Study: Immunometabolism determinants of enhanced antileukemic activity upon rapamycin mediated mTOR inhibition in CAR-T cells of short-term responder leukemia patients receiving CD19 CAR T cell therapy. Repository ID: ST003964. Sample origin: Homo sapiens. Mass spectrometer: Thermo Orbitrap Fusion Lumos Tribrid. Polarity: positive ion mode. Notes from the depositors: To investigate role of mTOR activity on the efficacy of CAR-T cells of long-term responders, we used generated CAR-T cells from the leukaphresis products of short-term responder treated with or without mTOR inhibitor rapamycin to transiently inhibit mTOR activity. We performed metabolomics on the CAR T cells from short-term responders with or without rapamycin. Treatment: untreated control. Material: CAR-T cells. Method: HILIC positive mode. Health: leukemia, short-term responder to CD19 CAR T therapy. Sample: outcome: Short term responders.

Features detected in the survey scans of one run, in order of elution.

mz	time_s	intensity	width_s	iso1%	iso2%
574.9109	3	1.5e6	2	-	-
551.8950	3	1.2e6	2	-	-
596.9160	3	1.0e6	2	30	-
118.0862	3	8.8e5	2	-	-
118.1227	3	3.9e5	7	-	-
149.0234	3	3.8e5	2	-	-
250.9879	3	3.8e5	2	-	-
89.0345	3	3.6e5	3	-	-
100.0753	3	3.6e5	2	-	-
637.3050	3	3.1e5	2	-	-
419.3156	3	3.0e5	2	-	-
126.0219	3	2.9e5	2	-	-
98.9753	3	2.0e5	2	-	-
137.0458	3	1.7e5	3	-	-
389.1119	3	1.7e5	3	-	-
114.0662	3	1.5e5	5	-	-
152.0567	3	1.4e5	5	-	-
647.4584	4	1.6e6	7	46	12
271.0143	4	9.6e5	11	14	-
228.1960	4	6.1e5	54	-	-
102.0914	4	5.9e5	7	-	-
276.1959	4	5.2e5	5	-	-
223.0638	4	4.5e5	8	-	-
228.2324	4	4.1e5	14	-	-
214.9876	4	3.7e5	4	-	-
157.9746	4	3.6e5	16	-	-
217.1048	4	3.5e5	54	-	-
297.0826	4	3.3e5	3	-	-
163.1329	4	3.2e5	6	-	-
147.1128	4	3.1e5	3	-	-
336.3261	4	3.0e5	14	-	-
321.3153	4	2.6e5	3	-	-
158.1540	4	2.4e5	6	-	-
299.0619	4	2.2e5	9	-	-
209.1536	4	2.2e5	20	-	-
169.0859	4	2.2e5	54	-	-
149.0597	4	2.1e5	5	-	-
256.2635	4	1.9e5	6	-	-
290.2148	4	1.9e5	4	-	-
126.1365	4	1.8e5	13	-	-
333.1674	4	1.8e5	4	-	-
295.1904	4	1.8e5	5	-	-
153.0910	4	1.7e5	5	-	-
221.1172	4	1.7e5	5	-	-
159.9700	4	1.6e5	12	-	-
163.0754	4	1.6e5	3	-	-
84.0444	4	1.5e5	5	-	-
80.1310	4	1.5e5	8	-	-
167.1067	4	1.4e5	11	-	-
123.0804	4	6.5e5	57	-	-
311.1855	4	6.1e5	7	-	-
226.1803	4	4.3e5	54	-	-
209.1172	4	1.4e5	16	-	-
310.2358	4	1.4e5	4	-	-
281.9939	5	5.8e5	10	14	-
207.1240	5	4.3e5	55	-	-
300.9887	5	3.3e5	11	-	-
165.9829	5	2.6e5	53	-	-
396.9789	5	1.8e5	28	-	-
139.0754	5	1.7e5	55	-	-
199.0390	5	1.7e5	12	-	-
334.1862	5	1.7e5	11	-	-
103.1310	6	7.2e5	4	-	-
92.0369	6	4.2e5	55	-	-
106.0863	6	3.6e5	55	-	-
232.9982	6	3.5e5	55	-	-
148.0604	6	2.4e5	12	-	-
88.0757	6	2.1e5	55	-	-
355.9523	6	1.9e5	17	-	-
130.0863	6	1.8e5	55	-	-
178.2876	6	1.5e5	6	-	-
81.0447	7	6.1e5	5	-	-
311.9682	7	2.4e5	11	-	-
130.1590	7	1.1e6	5	-	-
200.0230	7	2.5e5	14	-	-
121.9662	8	9.4e5	6	-	-
164.0069	8	1.9e5	11	-	-
268.9984	8	1.7e5	8	-	-
100.0757	9	7.3e5	8	-	-
139.9879	9	2.7e5	19	-	-
183.0616	9	2.3e5	16	-	-
140.0019	9	1.6e6	13	5	-
165.0509	9	4.8e5	16	13	-
158.0125	9	4.2e5	13	-	-
348.0703	9	1.9e5	14	-	-
196.0039	9	1.4e5	11	-	-
81.0447	10	7.5e5	7	-	-
184.0031	10	1.3e5	14	-	-
280.9537	10	1.5e5	11	-	-
181.0285	11	1.5e6	14	-	-
97.0396	11	1.9e5	55	-	-
154.9774	12	1.4e5	11	-	-
154.0049	12	1.4e5	11	-	-
130.1590	12	1.1e6	5	-	-
103.9554	12	8.6e5	10	-	-
144.9885	12	2.5e5	12	-	-
139.1230	13	6.2e5	16	-	-
102.1309	15	1.4e5	13	-	-
144.9888	16	2.3e5	11	-	-
144.9753	17	1.9e5	9	-	-
258.2064	18	1.5e5	54	-	-
130.1590	19	1.3e6	9	-	-
126.1107	19	2.5e5	59	-	-
121.9662	19	1.2e6	12	-	-
103.9554	19	1.0e6	8	-	-
95.0604	19	3.6e5	17	-	-
187.9569	19	1.9e5	8	-	-
81.0447	20	9.2e5	12	-	-
103.1311	20	8.3e5	14	-	-
101.0710	20	6.2e5	2	-	-
113.0709	20	4.1e5	4	-	-
139.1230	22	6.1e5	4	11	-
103.9553	23	9.4e5	4	-	-
103.1310	25	7.6e5	5	-	-
103.1312	26	7.7e5	6	-	-
254.0241	26	1.9e5	41	-	-
95.0604	26	3.7e5	29	-	-
111.0553	26	1.6e5	55	-	-
100.0757	27	7.9e5	8	-	-
230.1400	27	3.4e5	62	-	-
247.0939	28	6.0e5	53	-	-
244.1908	28	3.0e5	55	-	-
137.0961	28	1.7e5	30	-	-
228.0198	29	6.0e5	54	-	-
138.0914	30	5.8e5	61	12	-
212.1645	30	2.0e5	41	-	-
224.1758	30	1.4e5	8	-	-
81.0447	31	7.4e5	3	-	-
125.0709	31	3.9e5	58	-	-
551.6315	31	1.7e5	49	-	-
283.1752	31	1.6e5	42	-	-
200.2373	31	1.3e5	31	-	-
103.9553	32	1.2e6	11	-	-
169.9660	32	1.8e5	53	-	-
152.0706	32	1.4e5	54	-	-
121.9662	33	1.3e6	20	-	-
105.9535	33	6.6e5	36	-	-
123.9644	33	5.5e5	33	-	-
147.9774	33	1.4e5	53	-	-
337.1427	33	1.4e5	36	-	-
222.1490	35	1.6e5	54	-	-
81.0447	35	7.2e5	4	-	-
208.9986	35	2.2e5	53	-	-
193.0064	35	1.6e5	53	-	-
220.1697	35	1.5e5	55	-	-
211.9972	35	1.3e5	15	-	-
100.0757	36	6.8e5	5	-	-
128.1070	37	1.8e5	56	-	-
156.1383	37	1.7e5	55	-	-
210.0091	38	4.4e5	54	-	-
415.2116	38	3.1e5	55	-	-
123.0553	38	1.6e5	36	-	-
139.1230	38	7.0e5	22	-	-
81.0447	38	7.0e5	8	-	-
211.9932	38	3.6e5	53	-	-
454.4254	38	2.1e5	29	-	-
290.1602	39	1.8e5	55	-	-
212.9914	39	1.5e5	53	-	-
108.0808	39	1.4e5	54	-	-
166.0975	40	8.1e5	55	-	-
352.3209	40	2.4e5	55	-	-
310.9185	40	1.9e5	52	-	-
100.0757	42	7.3e5	2	-	-
368.4249	42	1.6e5	39	-	-
394.3525	42	1.4e5	55	-	-
103.1310	43	9.5e5	20	-	-
274.2741	43	2.5e5	61	-	-
111.0804	43	2.4e5	56	-	-
179.1180	43	2.3e5	59	-	-
100.0757	45	7.5e5	6	-	-
196.1445	45	1.8e5	35	-	-
253.0205	45	1.1e6	54	-	-
279.0934	45	2.4e5	55	-	-
144.9751	45	2.0e5	10	-	-
137.0651	45	1.7e5	34	-	-
360.3625	45	1.4e5	38	-	-
230.0041	46	2.2e5	53	-	-
186.9933	46	1.9e5	18	-	-
335.0106	46	1.8e5	5	-	-
336.2018	46	1.7e5	55	-	-
218.1540	46	1.6e5	35	-	-
254.0180	48	3.3e5	52	-	-
397.9629	48	1.9e5	45	-	-
268.9985	48	1.5e5	24	-	-
310.2014	48	3.1e5	55	-	-
141.0910	49	1.5e5	16	-	-
103.1310	49	9.0e5	4	-	-
100.0757	51	7.7e5	3	-	-
123.0998	51	4.7e5	58	-	-
330.2639	51	2.1e5	55	-	-
109.0648	51	1.8e5	26	-	-
191.1543	51	1.6e5	44	-	-
227.0094	51	1.4e5	53	-	-
137.0709	51	1.5e5	38	-	-
250.0253	52	6.1e5	54	-	-
123.9643	52	6.7e5	8	-	-
148.0968	52	6.2e5	55	-	-
256.2999	52	3.5e5	59	-	-
144.9873	52	2.9e5	5	-	-
198.1489	52	2.3e5	56	-	-
116.1070	53	2.5e5	60	-	-
102.1309	53	1.8e5	9	-	-
102.1317	53	1.4e5	29	-	-
100.0757	55	8.5e5	20	-	-
272.1503	55	1.7e5	55	-	-
211.9970	55	1.5e5	4	-	-
200.1281	55	1.3e5	54	-	-
103.1310	55	1.0e6	8	-	-
97.0760	55	4.9e5	12	-	-
84.0637	55	1.5e5	6	-	-
492.3235	56	1.5e6	4	31	-
419.2347	56	5.4e5	4	31	-
363.1720	56	3.3e5	4	23	-
99.0553	57	6.6e5	2	-	-
165.1134	57	5.5e5	59	-	-
113.0709	57	3.6e5	3	-	-
896.7680	57	2.9e5	3	84	-
846.7514	57	2.9e5	4	-	-
870.7519	57	2.4e5	3	79	-
107.0604	57	1.8e5	11	-	-
74.0600	57	1.4e5	13	-	-
848.7682	58	5.8e5	10	56	-
898.7829	58	4.6e5	5	73	-
874.7839	58	4.4e5	9	58	-
820.7373	58	3.3e5	3	-	-
80.0495	58	2.4e5	55	-	-
794.7219	58	2.4e5	6	-	-
277.1910	58	2.0e5	21	-	-
894.7526	58	1.6e5	2	-	-
526.4309	58	1.5e5	16	-	-
721.5060	58	7.3e5	3	48	-
684.2025	58	6.2e5	3	-	-
876.7991	58	5.6e5	9	-	-
685.2032	58	4.7e5	3	-	-
549.4874	58	4.2e5	6	-	-
872.7671	58	4.0e5	5	50	-
850.2498	58	3.3e5	2	-	-
822.7519	58	3.2e5	7	-	-
607.3913	58	2.8e5	3	-	-
603.5353	58	2.1e5	7	-	-
136.1121	58	2.0e5	29	-	-
881.7213	58	1.9e5	2	-	-
656.5820	59	1.1e6	3	42	19
105.9535	59	1.0e6	13	-	-
621.5448	59	5.6e5	5	47	-
461.2451	59	5.6e5	3	-	-
776.2314	59	4.5e5	4	-	-
700.6440	59	4.5e5	3	-	-
145.9792	59	4.0e5	52	-	-
628.5515	59	3.9e5	3	-	-
268.9234	59	3.8e5	6	-	-
266.9251	59	3.8e5	8	-	-
634.6494	59	3.3e5	4	-	-
359.0286	59	3.1e5	3	-	-
639.3392	59	3.1e5	2	-	-
170.1176	59	2.9e5	58	-	-
233.9150	59	2.1e5	9	-	-
575.5032	59	2.0e5	5	-	-
778.2303	59	2.0e5	4	-	-
131.1624	59	1.9e5	12	-	-
103.9554	59	1.5e6	33	-	-
299.0619	59	1.4e6	4	-	-
698.4983	59	9.4e5	5	51	-
281.0510	59	8.9e5	5	-	-
415.0369	59	6.9e5	4	40	-
322.0779	59	6.4e5	4	-	-
702.2132	59	5.8e5	4	65	61
605.5502	59	5.4e5	6	47	-
577.5190	59	4.5e5	6	-	-
670.4678	59	3.7e5	4	-	-
662.5712	59	3.4e5	3	-	-
308.0258	59	2.9e5	5	-	-
157.1699	59	2.3e5	15	-	-
251.1853	59	2.0e5	58	-	-
593.5132	59	1.9e5	2	-	-
235.9132	59	1.7e5	18	-	-
628.1945	60	9.9e5	4	52	31
72.8148	60	8.9e5	4	-	-
178.2877	60	5.9e5	4	-	-
429.0887	60	5.3e5	6	33	-
163.5824	60	2.7e5	3	-	-
159.3292	60	2.4e5	3	-	-
163.5858	60	2.0e5	3	-	-
70.9230	60	1.3e6	4	-	-
72.7046	60	1.3e6	4	-	-
248.0591	60	8.9e5	6	-	-
391.2843	60	8.5e5	5	28	-
393.0861	60	7.0e5	6	-	-
70.9242	60	6.0e5	4	-	-
515.3376	60	5.3e5	4	-	-
462.3239	60	5.1e5	4	-	-
72.8160	60	3.5e5	5	-	-
337.0238	60	3.1e5	4	-	-
159.3256	60	2.9e5	4	-	-
462.1463	60	2.8e5	3	-	-
314.2776	60	2.2e5	4	-	-
213.1132	60	1.8e5	58	-	-
339.2893	61	1.0e6	6	27	-
554.1757	61	8.2e5	4	46	-
445.1200	61	7.5e5	6	46	-
420.2772	61	6.2e5	3	-	-
716.6392	61	4.5e5	3	-	-
353.3048	61	2.6e5	3	-	-
251.0815	61	2.3e5	2	-	-
548.3007	62	1.6e6	4	33	-
297.0827	62	6.3e5	4	-	-
688.6088	62	4.5e5	4	-	-
659.2873	62	4.0e5	5	-	-
681.6022	62	3.4e5	5	-	-
311.2948	62	3.2e5	2	-	-
321.2787	62	2.9e5	3	-	-
387.3103	62	2.6e5	3	-	-
367.3206	62	2.5e5	4	-	-
398.2040	62	2.1e5	3	-	-
279.2319	62	1.2e6	3	-	-
379.2377	62	9.8e5	3	-	-
223.0638	62	9.7e5	6	-	-
741.3998	62	8.6e5	3	43	-
361.2220	62	8.0e5	3	-	-
149.0233	62	6.3e5	4	-	-
682.3628	62	5.4e5	5	-	-
293.2476	62	5.3e5	3	-	-
579.1675	62	5.1e5	3	-	-
269.2476	62	5.0e5	3	-	-
653.5714	62	4.3e5	5	-	-
307.2633	62	4.3e5	3	-	-
342.2994	62	4.0e5	2	-	-
151.0965	62	3.6e5	67	-	-
328.2846	62	3.6e5	3	-	-
333.2454	62	3.1e5	3	-	-
539.2557	62	2.9e5	3	-	-
690.4571	63	1.7e6	4	58	-
674.4624	63	1.5e6	3	44	-
251.2007	63	1.3e6	4	-	-
283.2269	63	1.2e6	3	-	-
265.2163	63	1.1e6	3	-	-
385.3466	63	1.1e6	3	-	-
311.2584	63	9.4e5	3	-	-
365.2221	63	9.1e5	3	-	-
286.2379	63	8.3e5	4	-	-
163.0754	63	7.8e5	3	-	-
375.1813	63	7.7e5	3	-	-
333.3001	63	7.6e5	3	-	-
323.1855	63	6.8e5	2	-	-
325.2740	63	6.8e5	3	-	-
314.2691	63	6.7e5	3	-	-
653.2999	63	6.3e5	4	-	-
263.1278	63	5.9e5	4	-	-
300.2534	63	5.5e5	2	-	-
395.2430	63	4.5e5	2	-	-
271.0143	63	4.4e5	3	-	-
565.5671	63	3.9e5	3	-	-
537.5352	63	3.7e5	2	-	-
299.1621	63	3.5e5	3	-	-
332.3312	63	3.3e5	61	-	-
330.2639	63	3.0e5	4	-	-
75.9274	63	2.7e5	3	-	-
542.2066	63	1.6e6	3	35	-
313.1201	63	1.6e6	3	-	-
628.6022	63	1.4e6	3	46	-
602.5868	63	9.9e5	3	52	-
673.2817	63	9.8e5	3	-	-
98.9842	63	8.9e5	3	-	-
253.0215	63	6.1e5	3	-	-
670.3274	63	5.8e5	4	-	-
689.4253	63	5.6e5	3	-	-
267.1230	63	5.6e5	3	-	-
383.3304	63	5.4e5	5	-	-
234.2219	63	4.1e5	3	-	-
337.2739	63	3.8e5	4	-	-
228.2323	63	3.4e5	7	-	-
370.2948	63	3.2e5	6	-	-
353.2687	63	2.9e5	2	-	-
604.6027	64	1.5e6	3	51	-
109.1011	64	1.4e6	3	-	-
149.1325	64	1.3e6	5	-	-
622.6130	64	1.2e6	3	49	-
566.5504	64	9.8e5	3	-	-
646.6132	64	9.2e5	3	55	-
482.3321	64	8.6e5	3	-	-
255.1956	64	8.4e5	3	-	-
319.2295	64	8.4e5	3	-	-
339.3005	64	7.7e5	2	-	-
341.2324	64	7.1e5	3	-	-
620.5972	64	6.1e5	5	-	-
275.2370	64	5.4e5	3	-	-
634.6133	64	4.9e5	3	-	-
220.2063	64	4.6e5	3	-	-
616.6024	64	4.4e5	2	-	-
328.2484	64	4.4e5	3	-	-
627.2850	64	4.0e5	5	-	-
379.2951	64	3.9e5	2	-	-
309.2792	64	3.7e5	4	-	-
325.2375	64	3.6e5	3	-	-
293.2113	64	3.4e5	5	-	-
262.2528	64	3.3e5	5	-	-
449.1493	64	3.3e5	5	-	-
398.3269	64	3.3e5	4	-	-
175.1482	64	1.6e6	5	-	-
723.6597	64	1.5e6	2	-	-
